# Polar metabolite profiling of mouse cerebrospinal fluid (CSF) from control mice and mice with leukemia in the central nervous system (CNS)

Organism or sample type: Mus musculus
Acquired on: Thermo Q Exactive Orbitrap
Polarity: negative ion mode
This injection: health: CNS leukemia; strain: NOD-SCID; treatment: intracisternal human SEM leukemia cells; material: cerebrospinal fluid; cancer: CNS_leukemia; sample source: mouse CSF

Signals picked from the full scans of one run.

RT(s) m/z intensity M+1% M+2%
393 154.985 4.5e5 - -
395 148.994 1.2e6 - -
395 391.071 9.3e5 - -
395 242.036 9.0e5 - -
395 120.999 4.7e5 - -
395 168.030 4.5e5 - -
396 101.024 5.2e6 - -
396 163.061 3.3e6 - -
396 359.080 1.8e6 - -
396 98.025 1.2e6 - -
396 287.058 1.1e6 - -
396 245.047 1.0e6 - -
396 153.991 7.4e5 - -
398 89.047 1.8e6 - -
398 217.053 1.8e6 - -
398 148.033 6.0e5 - -
398 345.064 5.1e5 - -
398 263.058 5.1e5 - -
399 224.086 8.5e5 - -
399 75.009 3.5e6 - -
399 253.093 7.8e5 - -
399 277.990 5.1e5 - -
401 89.021 2.9e6 - -
401 115.021 2.8e6 - -
401 172.025 2.5e6 - -
401 201.058 9.5e5 - -
401 221.067 7.0e5 - -
401 122.025 7.0e5 - -
401 192.998 6.8e5 - -
401 335.079 5.1e5 - -
401 390.075 5.0e5 - -
403 154.015 4.4e6 - -
403 99.009 1.3e6 - -
403 89.047 1.1e6 - -
403 198.041 7.3e5 - -
403 270.102 4.6e5 - -
404 214.053 9.5e5 - -
404 263.047 4.7e5 - -
406 203.037 7.2e5 - -
406 319.085 5.4e5 - -
407 75.009 5.1e6 - -
407 243.062 3.5e6 11 -
407 277.074 1.5e6 - -
407 458.902 1.1e6 - -
407 141.019 9.4e5 - -
407 148.994 7.3e5 - -
407 295.885 5.7e5 - -
409 260.046 3.8e6 - -
409 229.083 4.6e5 - -
410 111.009 3.9e6 - -
412 148.994 7.5e5 - -
414 123.902 4.5e5 - -
417 89.027 1.8e6 - -
417 568.983 1.1e6 - -
417 89.029 1.0e6 - -
417 153.031 6.1e5 - -
418 155.010 2.4e6 - -
418 288.918 5.9e5 - -
420 101.024 5.7e6 - -
420 173.001 6.1e5 - -
422 134.046 5.2e5 - -
423 188.045 3.0e6 - -
423 229.987 1.6e6 - -
423 213.982 1.1e6 - -
423 178.044 4.8e5 - -
425 365.037 3.1e6 - -
425 173.002 9.6e5 - -
425 369.008 9.4e5 - -
425 280.104 7.0e5 - -
425 460.901 6.4e5 - -
425 435.079 5.1e5 - -
425 421.064 4.9e5 - -
425 288.044 4.8e5 - -
425 216.023 4.6e5 - -
425 271.027 4.5e5 - -
426 287.041 3.3e6 - -
426 451.074 8.9e5 27 -
426 306.064 8.0e5 - -
426 127.999 6.3e5 - -
426 333.063 4.8e5 - -
428 201.026 2.9e6 - -
428 430.018 2.5e6 - -
428 168.030 4.9e5 - -
428 217.083 4.6e5 - -
429 411.043 7.8e5 - -
430 307.048 5.7e6 10 -
430 351.075 4.5e6 17 -
430 290.069 1.5e6 - -
430 350.078 1.4e6 - -
430 279.053 1.4e6 - -
430 355.052 1.2e6 - -
430 337.041 1.1e6 15 -
430 397.026 6.3e5 - -
430 431.021 5.4e5 - -
430 392.101 5.1e5 - -
430 423.079 4.9e5 - -
431 334.059 8.9e5 - -
431 288.054 7.8e5 - -
431 122.086 4.2e6 - -
431 350.976 3.7e6 15 -
431 433.080 1.4e6 - -
431 422.996 1.1e6 - -
431 178.072 6.5e5 - -
431 173.019 6.5e5 - -
431 217.003 6.4e5 - -
431 317.033 6.4e5 - -
431 243.099 5.2e5 - -
431 427.941 4.9e5 - -
431 394.758 4.4e5 - -
432 327.057 3.9e6 12 39
432 369.014 1.9e6 - -
432 295.056 9.3e5 - -
432 403.089 5.9e5 - -
432 391.089 5.5e5 - -
433 116.035 3.5e6 - -
433 345.028 2.9e6 - -
433 465.070 2.4e6 16 -
433 116.072 2.2e6 - -
433 313.057 1.9e6 - -
433 290.059 1.8e6 - -
433 315.073 1.8e6 16 -
433 164.028 1.7e6 - -
433 539.008 1.4e6 - -
433 169.018 1.4e6 - -
433 321.064 1.4e6 - -
433 361.059 1.4e6 - -
433 322.123 1.3e6 - -
433 495.080 1.3e6 - -
433 129.039 1.1e6 - -
433 271.057 1.0e6 - -
433 473.075 8.2e5 - -
433 142.051 7.5e5 - -
433 347.063 7.3e5 36 -
433 403.069 7.2e5 - -
433 464.073 6.5e5 - -
433 386.974 6.3e5 - -
433 434.063 5.8e5 - -
433 318.064 5.3e5 - -
433 333.084 5.2e5 - -
433 133.041 5.0e5 - -
433 445.078 4.9e5 43 -
433 305.070 4.7e5 - -
433 279.072 4.4e5 - -
434 507.081 2.2e6 33 -
434 379.069 1.8e6 - -
434 313.104 6.4e5 - -
434 506.083 5.9e5 - -
434 378.075 4.8e5 - -
434 331.068 5.5e6 - -
434 730.993 4.4e6 - -
434 133.014 4.4e6 - -
434 165.067 3.9e6 - -
434 407.065 3.8e6 15 -
434 151.051 3.1e6 - -
434 395.047 2.7e6 - -
434 187.073 2.5e6 - -
434 557.019 2.3e6 - -
434 247.046 2.2e6 - -
434 362.042 2.1e6 - -
434 363.075 2.0e6 - -
434 152.035 1.8e6 - -
434 274.057 1.7e6 - -
434 406.069 1.6e6 - -
434 588.040 1.5e6 28 -
434 203.056 1.4e6 - -
434 389.054 1.4e6 - -
434 169.062 1.4e6 - -
434 246.062 1.4e6 - -
434 364.058 1.4e6 - -
434 258.062 1.4e6 - -
434 368.982 1.4e6 - -
434 463.091 1.4e6 - -
434 120.038 1.3e6 - -
434 333.046 1.2e6 - -
434 421.080 1.1e6 - -
434 91.249 1.1e6 - -
434 283.046 1.0e6 - -
434 452.041 1.0e6 - -
434 147.066 9.9e5 - -
434 569.020 9.7e5 - -
434 237.062 9.6e5 - -
434 112.012 9.4e5 - -
434 199.073 9.3e5 - -
434 320.080 9.2e5 - -
434 102.020 9.2e5 - -
434 349.059 9.0e5 - -
434 276.073 8.9e5 - -
434 511.088 8.9e5 - -
434 392.053 8.9e5 - -
434 172.062 8.5e5 - -
434 202.072 8.2e5 - -
434 409.081 8.0e5 - -
434 344.031 7.8e5 - -
434 286.057 7.7e5 - -
434 451.091 7.7e5 - -
434 257.011 7.4e5 - -
434 345.064 6.8e5 - -
434 98.025 6.8e5 - -
434 256.047 6.5e5 - -
434 334.022 5.7e5 - -
434 417.068 5.7e5 - -
434 303.084 5.6e5 - -
434 227.068 5.6e5 - -
434 435.095 5.5e5 - -
434 273.062 5.4e5 - -
434 218.067 5.2e5 - -
434 393.085 4.8e5 - -
434 362.080 4.7e5 - -
434 274.038 4.5e5 - -
434 420.069 4.5e5 - -
434 420.084 4.5e5 - -
435 246.030 3.2e6 - -
435 319.048 3.1e6 - -
435 292.011 2.8e6 - -
435 300.073 2.8e6 - -
435 364.070 2.5e6 27 -
435 435.060 2.5e6 14 -
435 400.056 2.0e6 - -
435 255.062 1.7e6 - -
435 273.073 1.7e6 - -
435 389.074 1.7e6 36 101
435 437.075 1.5e6 - -
435 234.062 1.2e6 - -
435 377.073 1.1e6 - -
435 303.073 1.1e6 - -
435 385.090 1.1e6 - -
435 395.064 1.0e6 - -
435 579.103 7.9e5 - -
435 436.091 7.9e5 - -
435 447.060 6.6e5 - -
435 319.035 6.3e5 - -
435 273.042 5.6e5 - -
435 504.987 5.6e5 - -
435 399.072 5.6e5 - -
436 189.041 5.2e6 - -
436 329.019 5.0e6 - -
436 204.051 4.7e6 - -
436 113.024 4.6e6 - -
436 173.026 4.5e6 - -
436 201.041 4.2e6 - -
436 169.014 3.6e6 - -
436 419.065 3.4e6 - -
436 277.037 3.3e6 - -
436 174.041 3.3e6 - -
436 155.046 3.1e6 - -
436 593.960 3.1e6 25 -
436 318.051 2.9e6 - -
436 249.062 2.6e6 - -
436 140.035 2.5e6 - -
436 393.049 2.4e6 - -
436 277.057 2.2e6 - -
436 276.053 2.1e6 - -
436 259.046 2.1e6 - -
436 301.038 2.1e6 - -
436 419.051 2.0e6 - -
436 142.015 2.0e6 - -
436 149.046 1.9e6 - -
436 229.035 1.8e6 - -
436 361.045 1.6e6 - -
436 106.981 1.6e6 - -
436 188.057 1.6e6 - -
436 144.030 1.5e6 - -
436 272.972 1.5e6 - -
436 357.048 1.5e6 - -
436 193.055 1.4e6 - -
436 139.999 1.4e6 - -
436 183.030 1.4e6 - -
436 401.041 1.3e6 - -
436 394.081 1.3e6 - -
436 122.007 1.2e6 - -
436 364.961 1.2e6 - -
436 218.039 1.2e6 - -
436 387.059 1.1e6 - -
436 418.068 1.1e6 - -
436 167.005 1.1e6 - -
436 537.091 1.1e6 - -
436 73.029 1.0e6 - -
436 132.030 1.0e6 - -
436 111.020 1.0e6 - -
436 232.047 9.8e5 - -
436 479.085 9.8e5 - -
436 131.035 9.7e5 - -
436 231.032 9.5e5 - -
436 331.048 9.1e5 - -
436 244.046 9.0e5 - -
436 91.029 8.6e5 - -
436 225.041 8.6e5 - -
436 248.030 8.6e5 - -
436 248.078 8.5e5 - -
436 347.044 8.1e5 - -
436 156.030 8.0e5 - -
436 536.108 8.0e5 - -
436 275.058 7.8e5 - -
436 332.071 7.6e5 - -
436 435.081 7.6e5 - -
436 262.057 7.6e5 - -
436 220.083 7.4e5 - -
436 228.052 7.3e5 - -
436 388.058 7.1e5 - -
436 327.036 6.9e5 - -
436 389.040 6.6e5 - -
436 185.046 6.6e5 - -
436 183.078 6.3e5 - -
436 449.060 5.9e5 - -
436 184.025 5.8e5 - -
436 229.083 5.1e5 - -
436 232.054 4.9e5 - -
436 494.097 4.7e5 - -
436 437.094 4.6e5 - -
436 183.041 4.6e5 - -
436 371.063 4.6e5 - -
436 291.008 4.6e5 - -
436 416.052 4.6e5 - -
436 343.034 4.5e5 - -
436 270.062 4.5e5 - -
437 461.061 7.7e5 - -
438 211.025 5.6e6 - -
438 245.030 3.1e6 - -
438 304.068 2.8e6 - -
438 377.054 2.6e6 - -
438 77.013 2.4e6 - -
438 199.025 2.4e6 - -
438 72.993 2.3e6 - -
438 433.066 2.1e6 - -
438 157.026 2.0e6 - -
438 337.067 1.8e6 - -
438 381.970 1.5e6 - -
438 205.035 1.4e6 - -
438 215.068 1.2e6 - -
438 309.083 1.2e6 - -
438 317.052 1.1e6 - -
438 287.008 1.1e6 - -
438 101.005 1.0e6 - -
438 292.068 1.0e6 - -
438 271.046 8.7e5 - -
438 227.020 8.2e5 - -
438 75.026 7.5e5 - -
438 255.015 7.4e5 - -
438 299.041 7.4e5 - -
438 446.062 7.2e5 - -
438 430.067 6.9e5 - -
438 296.476 6.7e5 - -
438 419.084 6.6e5 - -
438 354.040 6.5e5 - -
438 208.055 6.4e5 - -
438 335.027 6.3e5 - -
438 275.996 6.1e5 - -
438 359.030 5.9e5 - -
438 353.073 5.8e5 - -
438 355.976 5.8e5 - -
438 366.040 5.5e5 - -
438 157.014 5.2e5 - -
438 477.053 5.2e5 - -
439 362.054 3.0e6 25 -
439 350.976 2.3e6 - -
439 426.938 2.2e6 - -
439 308.981 1.9e6 - -
439 244.015 1.7e6 - -
439 527.008 1.7e6 23 -
439 556.984 1.6e6 31 -
439 394.939 1.5e6 - -
439 276.988 1.1e6 - -
439 394.945 1.1e6 - -
439 504.067 7.5e5 - -
439 229.987 7.1e5 - -
439 404.052 6.2e5 - -
439 681.002 4.9e5 - -
439 330.016 5.4e6 - -
439 323.026 5.1e6 10 -
439 353.037 4.8e6 - -
439 71.014 4.2e6 - -
439 505.065 3.8e6 17 -
439 365.036 3.8e6 - -
439 359.063 3.3e6 26 -
439 405.049 3.0e6 6 -
439 463.054 3.0e6 16 -
439 332.031 2.4e6 - -
439 230.011 1.8e6 - -
439 387.038 1.8e6 - -
439 361.078 1.8e6 - -
439 175.025 1.6e6 - -
439 289.038 1.5e6 - -
439 345.047 1.2e6 - -
439 264.073 1.2e6 - -
439 153.019 1.2e6 - -
439 275.004 8.6e5 - -
439 243.015 8.2e5 - -
439 345.084 7.6e5 - -
439 376.058 7.4e5 - -
439 332.043 7.2e5 - -
439 359.043 6.8e5 - -
439 401.054 6.7e5 - -
439 445.044 6.7e5 - -
439 313.021 6.4e5 - -
439 230.067 6.4e5 - -
439 462.058 6.3e5 - -
439 477.070 6.1e5 - -
439 284.042 5.8e5 - -
439 386.042 5.7e5 - -
439 259.027 5.3e5 - -
